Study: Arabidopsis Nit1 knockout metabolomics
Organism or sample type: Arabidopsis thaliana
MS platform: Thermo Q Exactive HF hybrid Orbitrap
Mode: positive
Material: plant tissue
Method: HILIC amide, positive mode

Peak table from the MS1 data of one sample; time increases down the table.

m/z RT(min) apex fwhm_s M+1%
116.0707 8.96 2.9e6 4 -
330.0735 8.96 2.2e6 4 9
288.0652 8.96 1.4e6 3 13
338.1086 8.96 1.4e6 3 -
282.1186 8.96 1.3e6 4 -
346.0476 8.96 1.3e6 4 -
321.1297 8.96 1.2e6 3 -
289.1510 8.97 6.9e6 6 11
291.1190 8.97 6.8e6 5 13
251.0699 8.97 3.4e6 3 10
273.1084 8.97 2.4e6 5 13
175.1191 8.97 1.0e6 7 -
231.0979 8.98 6.1e6 3 11
205.0822 8.98 5.8e6 4 8
325.0435 8.98 2.8e6 3 -
287.1352 8.98 1.7e6 4 21
288.2286 8.98 1.3e6 3 18
170.0578 8.99 5.4e6 4 4
77.2806 8.99 1.9e6 5 -
256.1295 8.99 1.4e6 7 10
156.0421 8.99 1.4e6 6 -
77.2820 8.99 1.2e6 5 -
746.2359 9.00 9.4e5 3 -
258.1452 9.01 3.9e6 3 15
61.0219 9.01 1.3e6 3 -
245.0901 9.01 1.1e6 3 -
266.0749 9.01 1.0e6 3 -
219.1705 9.02 8.1e6 3 10
187.0713 9.02 4.2e6 2 -
199.1316 9.02 3.8e6 4 17
287.1828 9.02 2.5e6 3 8
181.0618 9.02 1.5e6 5 -
100.0758 9.03 7.2e6 9 -
206.1522 9.03 6.6e6 4 20
339.1084 9.04 2.4e6 4 -
184.7626 9.04 9.7e5 2 -
353.1240 9.04 4.2e6 4 10
206.0553 9.04 3.1e6 3 -
314.1954 9.04 2.5e6 3 -
222.0293 9.04 2.1e6 3 -
247.1767 9.04 9.2e5 3 -
492.1957 9.05 4.5e6 3 21
550.2059 9.05 3.8e6 2 -
91.7829 9.05 2.5e6 3 -
91.7847 9.05 1.4e6 3 -
371.2420 9.06 2.2e6 2 -
171.1493 9.06 1.9e6 3 -
104.1071 9.06 1.2e6 4 -
189.1731 9.06 2.0e6 2 -
183.3863 9.06 1.4e6 3 -
185.0709 9.07 4.3e6 5 -
124.9999 9.07 4.2e6 5 -
91.0582 9.07 3.8e6 2 -
183.3903 9.07 2.8e6 3 -
184.7607 9.07 2.8e6 3 -
119.0532 9.07 2.1e6 3 -
136.0574 9.07 2.1e6 4 -
181.0585 9.07 1.7e6 3 -
187.1640 9.07 1.7e6 4 -
304.1508 9.08 2.7e6 3 -
86.0965 9.08 1.9e6 5 -
184.7641 9.08 1.4e6 3 -
74.0237 9.08 6.8e6 3 -
114.1025 9.08 4.4e6 1 -
135.0419 9.08 1.1e6 3 -
323.1089 9.09 3.7e6 3 -
219.0978 9.09 1.8e6 13 -
162.0761 9.09 1.6e6 2 -
309.1627 9.09 9.6e5 3 -
369.2499 9.10 7.9e6 3 21
261.0543 9.10 2.3e6 4 -
166.0711 9.10 1.6e6 3 -
233.6552 9.10 1.4e6 3 -
180.0869 9.10 1.2e6 3 -
225.0871 9.10 1.0e6 6 -
305.1459 9.10 9.7e5 4 -
260.1974 9.10 2.3e6 2 -
118.0652 9.10 2.2e6 54 -
131.5428 9.10 1.1e6 2 -
130.7163 9.10 1.1e6 2 -
66.0684 9.11 8.1e6 2 -
359.2282 9.11 3.4e6 2 -
60.0559 9.11 2.7e6 2 -
97.0762 9.11 1.8e6 2 -
129.3133 9.11 1.6e6 2 -
132.9824 9.11 1.4e6 2 -
238.0382 9.12 8.3e6 5 10
273.1083 9.12 8.2e6 6 12
98.9843 9.12 7.9e6 3 -
77.2806 9.12 5.5e6 5 -
77.2820 9.12 3.2e6 5 -
184.0647 9.12 2.8e6 5 -
163.0714 9.12 2.3e6 2 -
279.1190 9.12 9.4e5 2 -
172.1208 9.12 3.9e6 2 20
142.0265 9.12 3.5e6 8 -
343.2342 9.12 3.2e6 2 -
174.1603 9.12 1.1e6 2 -
279.0648 9.12 9.1e5 3 -
300.1194 9.14 7.9e6 3 12
176.1413 9.14 1.4e6 2 -
220.0818 9.14 8.2e6 8 9
130.0864 9.14 4.0e6 2 -
358.2105 9.14 1.2e6 2 -
222.0609 9.14 1.2e6 4 -
337.1609 9.14 1.1e6 6 -
102.1278 9.14 9.5e5 21 -
190.1319 9.15 2.3e6 2 -
360.1504 9.15 2.2e6 4 12
184.0660 9.15 2.2e6 3 -
258.1563 9.15 2.0e6 4 -
372.2008 9.15 1.3e6 2 -
270.1005 9.15 1.2e6 3 -
188.1508 9.15 1.2e6 2 -
342.1400 9.15 1.0e6 3 -
282.1184 9.15 9.7e5 6 -
259.0928 9.16 6.1e6 9 -
238.0923 9.16 5.2e6 9 -
252.1079 9.16 4.1e6 3 17
256.1295 9.16 1.8e6 14 -
266.0874 9.16 1.4e6 6 -
211.0715 9.16 9.1e5 8 -
190.1573 9.16 6.1e6 2 -
84.0808 9.16 2.9e6 3 -
186.0204 9.16 1.0e6 3 -
344.1345 9.16 9.9e5 2 -
192.3793 9.17 1.0e6 2 -
276.1191 9.18 2.3e6 3 12
128.0707 9.18 8.4e6 3 7
88.0758 9.18 4.7e6 4 -
233.1610 9.18 2.1e6 4 -
73.7767 9.18 9.6e5 9 -
100.0758 9.19 7.3e6 3 -
124.0960 9.19 1.7e6 2 -
244.1659 9.20 1.3e6 2 -
395.1301 9.20 1.9e6 4 -
255.1078 9.20 9.2e5 3 -
88.0758 9.21 4.9e6 1 -
434.1873 9.21 3.7e6 3 22
251.0957 9.21 1.2e6 8 -
232.0817 9.21 9.6e5 9 -
550.1981 9.21 9.2e5 2 -
256.0852 9.22 5.2e6 2 12
439.1425 9.22 1.3e6 2 -
417.1609 9.22 1.2e6 2 -
100.0758 9.22 6.8e6 3 -
84.0445 9.22 2.8e6 19 -
177.0871 9.22 2.3e6 4 -
61.0399 9.22 1.7e6 33 -
263.0877 9.23 3.9e6 12 -
260.1719 9.23 2.0e6 3 -
184.0831 9.23 1.5e6 5 -
492.1927 9.23 1.4e6 3 10
288.1194 9.23 1.4e6 3 -
235.0928 9.23 1.2e6 6 -
77.5266 9.23 1.1e6 6 -
100.0758 9.25 7.3e6 3 -
247.1402 9.25 1.6e6 4 -
275.1353 9.26 3.3e6 2 -
118.0864 9.26 2.8e6 31 -
74.0965 9.27 1.9e6 17 -
88.0758 9.27 5.2e6 8 -
106.0500 9.27 2.5e6 13 -
305.1459 9.27 1.7e6 5 15
292.1693 9.27 1.0e6 2 -
130.0500 9.28 7.9e6 8 -
263.1716 9.28 5.2e6 4 11
293.0982 9.28 4.1e6 11 -
338.1560 9.28 3.8e6 5 13
204.0869 9.28 3.0e6 3 11
312.1183 9.28 2.2e6 6 -
367.1398 9.28 1.4e6 6 -
431.2614 9.28 1.0e6 2 -
364.1177 9.29 1.8e6 2 -
307.0962 9.29 1.1e6 2 -
74.0236 9.29 1.5e6 2 -
74.0601 9.31 3.0e6 5 -
295.0599 9.31 2.1e6 3 -
165.0709 9.31 1.5e6 2 -
165.0737 9.32 5.0e6 4 -
84.0445 9.32 3.5e6 7 -
74.0239 9.32 2.5e6 3 -
347.1403 9.32 2.5e6 3 8
166.6727 9.32 1.0e6 3 -
161.5360 9.32 9.5e5 4 -
205.0821 9.32 6.8e6 3 11
277.1034 9.32 2.1e6 3 -
111.0554 9.32 1.3e6 5 -
100.0758 9.33 7.1e6 5 7
170.0925 9.35 6.4e6 2 -
157.0744 9.35 2.4e6 6 -
367.1396 9.35 9.2e5 3 -
277.1510 9.36 4.3e6 2 15
343.1237 9.36 3.3e6 2 -
307.1979 9.37 2.1e6 2 -
248.1971 9.37 1.1e6 3 -
130.0975 9.37 6.5e6 1 -
197.1014 9.38 1.2e6 6 -
74.0239 9.38 1.2e6 3 -
70.0654 9.39 5.5e6 2 -
174.4822 9.39 2.8e6 2 -
175.7569 9.39 2.6e6 2 -
73.0637 9.39 1.2e6 2 -
87.0794 9.39 1.1e6 3 -
621.3191 9.39 9.2e5 3 -
697.4546 9.39 3.9e6 3 27
177.9871 9.39 2.8e6 2 -
87.3058 9.39 2.0e6 3 -
60.0560 9.39 1.5e6 2 -
87.3075 9.39 1.3e6 3 -
173.1880 9.39 1.0e6 3 -
177.0824 9.39 9.5e5 4 -
172.3209 9.40 3.9e6 3 -
177.9844 9.40 3.8e6 5 -
157.1083 9.40 2.3e6 5 -
621.4579 9.40 1.0e6 3 -
85.0761 9.41 9.8e5 6 -
172.3226 9.42 3.0e6 4 -
175.0788 9.42 4.6e6 5 -
175.1396 9.42 2.2e6 3 -
113.0710 9.43 1.2e6 7 -
191.0663 9.43 1.1e6 2 -
114.1027 9.44 2.2e6 13 -
175.0935 9.44 1.5e6 3 -
174.4850 9.44 2.5e6 6 -
278.0638 9.44 9.4e5 2 -
109.0286 9.45 8.4e6 2 8
207.0054 9.45 1.0e6 2 -
522.2033 9.46 6.9e6 3 20
243.0267 9.46 3.1e6 3 -
325.1134 9.46 1.1e6 2 -
145.0496 9.47 1.4e6 6 -
100.0758 9.48 7.0e6 2 -
350.2284 9.48 5.4e6 3 -
88.0758 9.48 4.9e6 3 -
351.2131 9.48 3.8e6 6 16
244.0930 9.48 2.9e6 2 -
221.1498 9.48 2.2e6 6 -
112.0870 9.48 1.7e6 10 -
275.0529 9.48 1.6e6 2 -
246.1815 9.48 1.4e6 3 -
276.1192 9.49 2.0e6 3 -
359.1890 9.49 1.6e6 8 -
307.1614 9.49 1.5e6 7 -
129.1023 9.50 3.3e6 3 -
118.0864 9.50 2.5e6 7 -
355.1551 9.50 2.4e6 5 23
175.1046 9.50 1.7e6 2 -
148.1101 9.50 1.4e6 4 -
304.2234 9.51 4.7e6 5 15
203.1507 9.51 1.1e6 3 -
289.1510 9.51 9.2e5 3 -
110.0714 9.52 1.5e6 15 -
308.2183 9.52 1.0e6 5 -
70.0652 9.53 6.8e6 1 -
175.1121 9.53 2.7e6 2 -
318.2027 9.53 2.2e6 2 -
293.2339 9.53 1.4e6 4 -
351.1878 9.53 9.6e5 3 -
393.2347 9.54 5.4e6 3 17
203.1028 9.54 3.4e6 3 11
84.0809 9.54 2.9e6 3 -
189.1349 9.54 1.2e6 8 -
134.0944 9.55 2.1e6 3 -
97.0762 9.55 1.3e6 4 -
88.0758 9.56 5.2e6 4 -
260.0533 9.56 4.4e6 3 -
273.1195 9.56 2.2e6 4 -
409.2294 9.56 1.8e6 3 23
265.1873 9.56 1.2e6 2 -
316.1636 9.56 1.1e6 4 -
392.1433 9.56 9.7e5 2 -
146.1653 9.56 7.4e6 9 8
301.2238 9.56 7.0e6 3 13
278.0638 9.57 1.8e6 4 -
98.9843 9.57 1.6e6 5 -
264.1923 9.59 1.4e6 2 -
304.1507 9.59 6.0e6 3 13
88.0758 9.59 5.8e6 4 -
204.1345 9.59 4.5e6 3 7
261.0373 9.59 4.2e6 6 -
118.0864 9.59 2.8e6 3 -
73.2938 9.59 1.9e6 5 -
247.1403 9.59 1.5e6 2 -
264.1081 9.59 1.4e6 9 -
219.0055 9.59 1.3e6 3 -
73.2952 9.59 1.1e6 5 -
120.0657 9.59 1.1e6 36 -
522.2032 9.59 9.9e5 3 -
262.1036 9.61 2.9e6 3 11
424.1023 9.61 2.9e6 3 15
237.0160 9.61 1.3e6 4 -
138.0894 9.61 1.2e6 4 -
437.2246 9.61 9.9e5 3 33
435.1370 9.62 1.2e6 3 -
358.1614 9.62 1.1e6 2 -
378.1157 9.63 1.5e6 3 25
235.1291 9.63 1.2e6 5 -
115.0868 9.64 5.7e6 3 -
74.0965 9.65 2.2e6 15 -
106.0500 9.65 1.7e6 11 -
88.0758 9.66 5.3e6 3 -
360.1504 9.66 1.7e6 3 15
119.0817 9.66 1.5e6 6 -
74.0601 9.66 1.4e6 53 -
286.1401 9.67 2.4e6 2 12
664.1172 9.67 6.7e6 3 26
88.0759 9.67 5.2e6 2 -
123.0554 9.69 3.3e6 5 7
264.1921 9.69 1.1e6 3 -
471.1825 9.70 3.2e6 4 20
332.5621 9.70 2.7e6 3 23
258.1104 9.70 1.8e6 22 -
248.0881 9.70 1.6e6 2 -
298.0971 9.70 1.4e6 4 -
323.1564 9.70 1.4e6 2 -
321.1408 9.70 1.2e6 7 -
305.1347 9.70 1.0e6 4 -
279.1554 9.70 1.0e6 3 -
310.1330 9.70 1.0e6 8 8
258.1451 9.71 1.6e6 3 23
290.0987 9.71 1.0e6 4 -
147.0765 9.72 7.7e6 8 6
98.9843 9.72 7.0e6 3 -
309.1296 9.72 7.0e6 8 -
207.0055 9.72 4.6e6 4 8
295.1140 9.72 3.7e6 13 -
84.0445 9.72 2.2e6 5 -
455.1510 9.72 1.5e6 3 17
401.0613 9.72 1.0e6 2 -
306.0951 9.72 1.0e6 3 -
444.1034 9.72 1.0e6 3 -
521.0673 9.72 5.7e6 3 15
109.0286 9.72 1.3e6 3 -
248.1243 9.72 1.2e6 3 -
273.1433 9.72 1.1e6 3 27
310.1136 9.72 9.4e5 4 14
130.0500 9.73 8.2e6 13 -
277.1397 9.73 5.0e6 2 11
502.1165 9.73 4.5e6 2 19
118.0864 9.73 3.4e6 4 -
374.1297 9.74 4.4e6 5 13
293.1168 9.74 2.1e6 2 14
306.6542 9.74 1.5e6 3 28
98.9843 9.75 4.1e6 2 -
118.0864 9.75 2.8e6 1 -
595.1040 9.75 1.1e6 2 -
304.1618 9.76 5.7e6 3 12
380.1321 9.76 9.2e5 2 -
88.0758 9.78 5.6e6 6 -
74.0965 9.78 2.1e6 2 -
251.1604 9.78 1.8e6 5 13
118.0864 9.79 3.2e6 3 -
265.1397 9.79 2.2e6 4 12
301.6542 9.79 1.3e6 2 -
177.0871 9.79 1.1e6 8 -
272.0727 9.79 2.0e6 6 -
233.1248 9.79 1.0e6 3 -
204.1345 9.79 9.5e5 3 -
304.1507 9.80 7.2e6 3 12
116.0708 9.80 2.9e6 4 8
133.0973 9.80 1.9e6 4 -
309.1659 9.80 1.5e6 3 15
146.0814 9.80 1.5e6 90 -
301.2237 9.80 1.3e6 3 16
279.1554 9.80 1.3e6 2 -
339.1772 9.80 9.8e5 8 -
662.2146 9.81 2.0e6 4 29
246.2179 9.81 1.6e6 3 -
88.0758 9.82 5.0e6 2 -
168.0657 9.83 4.3e6 3 8
207.0978 9.83 1.7e6 2 -
144.0657 9.84 6.0e6 3 4
133.0279 9.84 4.8e6 2 -
126.0551 9.84 2.2e6 4 3
96.0445 9.84 2.1e6 3 6
608.0895 9.84 1.7e6 3 20
98.0602 9.84 1.4e6 5 -
248.0220 9.84 1.3e6 5 -
262.1401 9.85 4.7e6 3 10
290.1463 9.85 2.2e6 3 11
88.0758 9.86 4.9e6 2 -
118.0864 9.86 3.3e6 7 6
251.1603 9.86 1.3e6 3 13
84.0445 9.87 2.3e6 4 -
289.0493 9.87 2.1e6 6 12
187.0004 9.87 1.8e6 6 -
339.1403 9.87 1.0e6 10 -
133.0279 9.88 3.1e6 4 -
298.1878 9.88 1.6e6 3 -
612.1282 9.88 1.1e6 9 28
118.0653 9.88 1.8e6 10 -
148.0603 9.88 1.6e6 22 -
134.0449 9.88 1.4e6 9 -
359.0854 9.88 1.2e6 5 14
240.0717 9.88 1.1e6 8 -
74.0965 9.89 2.1e6 8 -
469.2147 9.89 1.2e6 2 20
323.1089 9.91 1.7e6 3 15
88.0758 9.92 5.2e6 3 -
